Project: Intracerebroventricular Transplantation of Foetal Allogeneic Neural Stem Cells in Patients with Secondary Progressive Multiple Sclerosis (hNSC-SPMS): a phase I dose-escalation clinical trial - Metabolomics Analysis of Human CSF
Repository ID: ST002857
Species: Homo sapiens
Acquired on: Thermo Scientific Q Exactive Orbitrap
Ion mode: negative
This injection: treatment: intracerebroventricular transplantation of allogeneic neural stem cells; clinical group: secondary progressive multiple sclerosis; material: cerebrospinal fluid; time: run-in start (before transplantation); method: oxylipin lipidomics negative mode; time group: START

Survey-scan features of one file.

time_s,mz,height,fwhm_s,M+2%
103,151.0392,4.0e4,14,-
103,198.0881,4.0e4,66,-
103,202.9645,3.2e4,56,-
103,223.1087,2.2e4,9,-
104,125.0709,2.1e5,66,-
104,119.0337,7.9e4,19,-
104,192.0774,6.7e4,65,-
104,196.8942,4.3e4,72,-
104,224.1040,3.7e4,62,-
104,352.8544,3.6e4,38,-
104,202.1081,3.0e4,67,-
104,223.1199,2.7e4,42,-
104,256.1305,2.5e4,4,-
104,260.1157,2.4e4,20,-
104,213.0882,2.2e4,3,-
104,183.9124,5.1e4,56,-
104,310.8549,4.2e4,45,-
104,151.0617,3.5e4,29,-
104,215.8684,2.9e4,35,-
104,141.0296,2.8e4,36,-
104,207.9309,2.5e5,64,-
104,182.0929,8.7e4,66,-
104,135.0554,8.4e4,67,-
104,307.8563,7.7e4,46,-
104,190.0617,2.8e4,32,-
104,149.0348,2.8e4,25,-
104,237.1358,2.4e4,8,-
104,136.0158,2.4e4,7,-
105,222.0884,4.4e4,64,-
105,218.0934,3.6e4,65,-
105,245.9833,3.4e4,52,-
105,309.8567,3.0e4,52,-
105,235.9261,2.1e5,66,-
105,143.0816,3.7e4,56,-
105,232.1092,3.1e4,62,-
106,220.1090,6.4e4,67,-
106,145.9298,6.3e4,67,-
106,195.8104,5.8e4,21,-
106,176.0460,2.6e4,19,-
106,132.0444,2.3e4,22,-
106,190.0981,9.1e4,68,-
106,152.9037,3.6e4,53,-
106,166.9098,2.3e4,31,-
106,207.1248,2.2e4,25,-
107,168.0771,7.2e4,65,-
107,229.8742,3.3e4,36,-
107,140.0582,3.0e4,69,-
107,219.8453,2.4e4,10,-
107,129.0295,2.3e4,18,-
107,146.9224,7.7e4,5,-
107,188.0824,7.3e4,67,-
107,158.0352,2.2e4,19,-
107,105.9346,2.2e4,16,-
108,202.0982,5.5e4,66,-
108,327.9744,3.9e4,53,-
108,207.9493,2.3e4,5,-
108,247.1202,5.0e4,65,-
108,122.0237,2.4e4,25,-
108,164.0822,1.8e5,69,-
108,164.9304,5.8e4,37,-
108,161.0713,3.5e4,67,-
108,172.0510,2.7e4,23,-
109,235.9445,1.8e5,67,-
109,258.1362,2.4e4,22,-
109,180.1136,2.3e4,7,-
109,256.1305,2.2e4,7,-
109,217.0726,2.1e4,13,-
109,191.9540,2.1e4,3,-
109,253.9553,9.6e4,61,-
109,233.1044,5.6e4,64,-
109,202.0730,4.4e4,25,-
109,216.0889,3.8e4,31,-
109,228.0890,3.3e4,20,-
109,195.0883,2.7e4,30,-
109,285.9275,2.4e4,17,-
110,123.0553,2.1e5,73,-
110,134.0714,4.9e4,66,-
110,199.0619,3.0e4,15,-
110,135.0666,2.7e4,34,-
110,187.9412,2.6e4,42,-
110,242.1047,2.3e4,25,-
110,121.0508,1.5e5,32,-
110,166.0978,1.1e5,66,-
110,221.1043,7.0e4,62,-
110,132.9224,6.5e4,79,-
110,156.0559,4.3e4,29,-
110,152.0820,3.8e4,66,-
110,245.1042,3.6e4,37,-
110,174.0773,3.0e4,33,-
110,206.0820,2.8e4,4,-
110,248.1154,2.2e4,4,-
110,132.0557,2.3e5,67,-
110,146.9223,9.1e4,2,-
110,138.0663,8.6e4,66,-
110,144.0558,8.2e4,29,-
110,196.1087,6.3e4,64,-
110,147.9203,6.1e4,80,-
110,224.0314,5.1e4,10,-
110,235.1201,4.8e4,64,-
110,161.0825,4.2e4,29,-
110,193.1090,4.0e4,64,-
110,179.0931,4.0e4,64,-
110,173.0461,3.9e4,29,-
110,158.0715,3.7e4,29,-
110,198.0781,3.5e4,26,-
110,183.0664,3.4e4,42,-
110,200.0935,3.2e4,29,-
110,108.0555,3.0e4,29,-
110,129.0448,2.9e4,23,-
110,274.1315,2.7e4,22,-
110,169.0501,2.5e4,64,-
110,205.9358,2.3e4,4,-
110,213.0887,2.2e4,7,-
110,210.0782,2.2e4,7,-
111,281.9503,4.3e4,60,-
111,218.1045,2.9e4,31,-
111,204.0888,2.8e4,26,-
111,146.9603,1.6e5,81,-
111,133.0510,1.0e5,33,-
111,136.8933,3.4e4,2,-
111,205.0727,3.4e4,31,-
111,231.0884,3.2e4,31,-
111,190.9493,2.9e4,40,-
111,165.0549,2.6e4,8,-
111,118.9651,2.4e4,36,-
112,225.0074,2.0e5,4,-
112,147.0668,1.1e5,38,-
112,149.9360,1.0e5,79,-
112,119.0603,4.8e4,72,-
112,232.1202,3.2e4,34,-
112,122.0712,2.9e4,42,-
112,136.9313,2.4e4,42,-
112,203.0935,1.0e5,65,-
112,146.9224,8.2e4,4,-
112,249.1358,3.2e4,62,-
112,214.0733,3.0e4,15,-
112,184.0621,2.4e4,9,-
112,107.0351,1.3e5,25,-
112,159.0668,1.3e5,29,-
112,146.0715,9.1e4,66,-
112,229.1092,6.7e4,73,-
112,186.0780,6.0e4,25,-
112,230.1046,4.0e4,27,-
112,190.0729,3.7e4,25,-
112,244.1204,3.3e4,30,-
112,197.0816,2.7e4,44,-
112,226.0067,2.6e4,2,-
112,121.0589,2.5e4,23,-
112,131.0432,2.4e4,19,-
113,131.0354,1.4e5,33,-
113,191.0933,1.1e5,66,-
113,217.1093,1.1e5,62,-
113,171.0669,1.1e5,32,-
113,205.1092,1.1e5,63,-
113,176.0823,1.1e5,68,-
113,193.9263,7.8e4,82,-
113,215.0930,7.2e4,85,-
113,194.9733,4.3e4,64,-
113,219.1250,3.8e4,60,-
113,259.1200,3.4e4,39,-
113,679.3769,3.0e4,2,-
113,256.1207,2.8e4,23,-
113,212.0938,2.6e4,11,-
113,197.1178,2.3e4,4,-
113,165.0186,5.3e4,34,-
113,192.1138,4.4e4,64,-
113,231.1250,3.7e4,66,-
114,255.0877,3.9e4,4,-
114,204.1139,4.6e4,67,-
114,263.1517,2.2e4,10,-
115,192.9284,6.9e4,132,-
115,168.1135,5.1e4,64,-
115,165.0774,4.2e4,65,-
115,275.1517,2.7e4,35,-
115,205.0979,2.2e4,5,-
115,176.0922,4.5e4,63,-
115,194.9238,2.8e4,90,-
116,117.9275,2.7e5,127,-
116,146.9224,8.4e4,3,-
116,236.1405,4.6e4,66,-
116,723.4031,4.0e4,2,-
116,243.0182,5.4e4,3,-
116,147.9567,3.4e4,72,-
116,261.9144,2.9e4,35,-
116,209.1291,2.3e4,22,-
117,157.0862,2.6e5,9,-
117,114.9329,7.8e4,115,-
117,191.9468,4.6e4,119,-
117,200.1288,4.5e4,3,-
117,225.0739,4.4e4,5,-
118,767.4292,5.0e4,2,-
119,146.9224,7.7e4,4,-
119,176.9979,2.3e4,12,-
119,261.1355,3.9e4,49,-
119,201.1492,2.4e4,3,-
119,365.8882,2.3e4,18,-
119,143.0339,2.3e4,79,-
119,335.9608,2.9e4,14,-
119,180.9168,2.4e4,22,-
119,598.0079,2.1e4,19,-
121,155.1069,2.9e4,24,-
122,273.0984,4.0e4,22,-
123,288.0894,2.3e4,2,-
123,232.9757,2.1e4,19,-
124,146.9224,7.8e4,4,-
124,292.0733,3.0e4,2,-
124,297.1345,4.2e4,14,-
124,148.9178,3.4e4,135,-
124,187.9412,2.9e4,90,-
125,343.1401,3.7e4,6,-
125,212.1289,2.9e4,8,-
125,173.0813,9.7e4,71,-
125,216.8535,3.6e4,65,-
125,256.1557,2.7e4,4,-
126,213.0773,3.2e4,48,-
126,219.8453,2.7e4,14,-
126,144.9225,4.7e4,99,-
126,224.0928,2.3e4,21,-
126,151.0392,2.8e4,53,-
126,160.9978,2.4e4,98,-
126,239.9493,2.4e4,7,-
127,271.1191,2.9e4,31,-
127,221.9830,2.3e4,8,-
128,155.0705,3.2e4,109,-
129,281.9686,1.1e5,7,-
129,301.9318,1.1e5,5,-
129,359.9461,1.0e5,5,-
129,307.9687,5.9e4,5,-
129,258.1713,3.6e4,3,-
129,168.9886,3.2e4,20,-
129,161.0124,3.2e4,83,-
129,309.9814,3.0e4,5,-
129,377.9510,3.0e4,6,-
129,272.9737,2.7e4,3,-
129,324.0157,2.4e4,4,-
129,351.9146,2.3e4,4,-
129,307.9843,2.5e5,6,-
129,281.0101,2.0e5,4,-
129,310.9632,1.1e5,5,-
129,291.9031,1.0e5,5,-
129,143.0704,1.0e5,186,-
129,349.9172,5.4e4,5,-
129,304.9327,3.6e4,5,-
129,356.9877,3.0e4,5,-
129,154.9953,2.6e4,81,-
129,680.0776,2.4e4,2,-
129,584.1389,2.2e4,86,-
129,236.9706,2.2e4,5,-
129,299.9348,2.8e5,6,-
129,218.9821,2.5e5,113,-
129,255.0108,2.5e5,4,-
129,220.9755,2.3e5,4,-
129,431.9615,2.1e5,4,-
129,382.0054,1.8e5,3,-
129,254.9369,1.6e5,4,-
129,451.9883,1.4e5,3,-
129,307.9480,1.4e5,5,-
129,419.9775,1.3e5,3,48
129,345.1558,1.1e5,5,-
129,253.0151,9.7e4,4,-
129,310.9314,8.6e4,5,-
129,243.1238,7.7e4,12,-
129,118.9257,7.3e4,73,-
129,355.0474,7.3e4,3,-
129,135.0441,7.1e4,151,-
129,227.0156,7.0e4,4,-
129,199.0972,5.9e4,49,-
129,227.0925,5.4e4,20,-
129,496.0145,4.5e4,3,-
129,499.9494,4.5e4,4,-
129,441.9592,4.0e4,3,-
129,169.0863,3.8e4,138,-
129,279.0308,3.8e4,4,-
129,315.9294,3.4e4,5,-
129,381.0264,3.2e4,4,-
129,246.9668,3.1e4,3,-
129,229.0113,3.0e4,3,-
129,253.9736,2.8e4,3,-
129,313.1295,2.5e4,15,-
129,305.9691,2.4e4,2,-
129,312.9344,2.3e4,2,-
129,293.9002,2.3e4,3,-
129,178.9483,2.3e4,86,-
129,443.9569,2.2e4,2,-
129,256.0100,2.2e4,3,-
129,297.9394,2.2e4,4,-
129,277.0017,2.1e4,3,-
130,211.0460,2.0e5,4,-
130,146.9224,8.3e4,27,-
130,265.9653,7.3e4,4,-
130,407.9843,7.2e4,4,-
130,247.9632,7.0e4,6,-
130,256.9337,6.9e4,4,-
130,278.9944,5.4e4,4,-
130,267.9640,5.1e4,3,-
130,375.0534,5.1e4,3,-
130,307.9322,4.8e4,4,-
130,266.9628,4.3e4,4,-
130,308.9306,4.1e4,4,-
130,223.9738,3.9e4,3,-
130,262.9703,3.7e4,4,-
130,315.9199,3.5e4,4,-
130,273.1351,3.1e4,50,-
130,306.9308,2.8e4,3,-
130,287.1507,2.8e4,22,-
130,293.9687,2.5e4,5,-
130,221.9747,2.4e4,3,-
130,127.0753,2.3e4,24,-
130,412.8967,2.2e4,2,-
130,212.0452,2.1e4,2,-
130,289.9061,1.5e5,5,-
130,224.0315,7.4e4,4,-
130,321.9999,4.6e4,6,-
130,345.9586,3.8e4,5,-
130,308.9930,3.6e4,5,-
130,300.9343,3.2e4,6,-
130,227.2014,2.4e4,20,-
130,326.9254,2.2e4,3,-
131,541.2659,6.6e4,3,-
131,335.8887,3.6e4,6,-
131,299.1502,3.0e4,28,-
131,265.9741,2.8e4,6,-
131,327.1452,2.2e4,13,-
131,355.9875,1.3e5,6,-
131,311.9604,6.2e4,6,-
131,241.1085,4.1e4,36,-
131,315.1453,2.4e4,18,-
131,292.9864,2.2e4,8,-
131,125.0597,2.2e4,20,-
131,121.0284,1.5e5,177,-
131,285.1346,2.8e4,25,-
132,225.1130,2.9e4,36,-
132,422.0709,4.7e4,2,-
133,327.9756,6.7e4,4,-
133,329.9730,5.1e4,3,-
133,348.0337,4.9e4,2,-
133,211.0973,4.0e4,21,-
133,185.0997,2.6e4,2,-
133,338.0051,2.1e4,2,-
133,167.1069,2.3e4,4,-
134,257.1034,4.6e4,26,-
135,214.1445,2.8e5,3,-
135,199.0219,2.7e4,58,-
135,282.1324,2.5e4,2,-
135,329.1611,2.5e4,19,-
135,185.0422,2.4e4,59,-
135,447.0827,2.3e4,79,-
135,187.0970,2.5e5,14,-
135,223.3764,1.2e5,2,-
135,539.2502,7.4e4,3,-
135,656.1608,6.8e4,127,-
135,213.1130,5.2e4,37,-
135,222.6779,5.1e4,2,-
135,209.0789,4.3e4,13,-
135,127.0390,3.9e4,90,-
135,271.2282,3.5e4,99,-
135,189.9563,3.0e4,58,-
135,183.9122,2.3e4,2,-
135,658.1584,2.2e4,11,-
135,283.1189,2.1e4,17,-
135,339.9560,3.2e5,3,8
135,277.0158,2.6e5,3,-
135,535.9969,2.6e5,2,23
135,581.1408,2.2e5,173,-
135,331.9243,1.9e5,3,-
135,242.0377,1.8e5,3,-
135,226.0066,1.6e5,3,-
135,497.0931,1.6e5,149,-
135,365.9039,1.6e5,3,71
135,287.0447,1.6e5,3,-
135,227.0042,1.2e5,3,-
135,485.9778,1.2e5,3,-
135,279.0128,1.0e5,3,-
135,459.9991,7.1e4,3,-
135,222.6832,7.1e4,2,-
135,343.9620,6.5e4,3,-
135,296.9589,5.5e4,3,-
135,168.0294,4.8e4,3,-
135,330.9360,4.6e4,3,-
135,309.0141,4.6e4,3,-
135,294.9586,4.4e4,3,-
135,335.9610,4.1e4,4,-
135,383.9825,4.0e4,3,-
135,507.9594,3.9e4,3,-
135,331.0090,3.8e4,3,-
135,285.0033,3.7e4,2,-
135,331.0710,3.6e4,3,-
135,389.9390,3.5e4,2,-
135,269.1398,3.2e4,21,-
135,375.9328,3.2e4,2,-
135,125.0960,3.1e4,22,-
135,324.9914,2.9e4,2,-
135,278.0148,2.8e4,2,-
135,332.9335,2.8e4,2,-
135,369.8976,2.8e4,3,-
135,153.0058,2.7e4,2,-
135,387.0976,2.6e4,33,-
135,283.0863,2.5e4,1,-
135,285.0656,2.3e4,22,-
136,243.0357,1.4e5,3,-
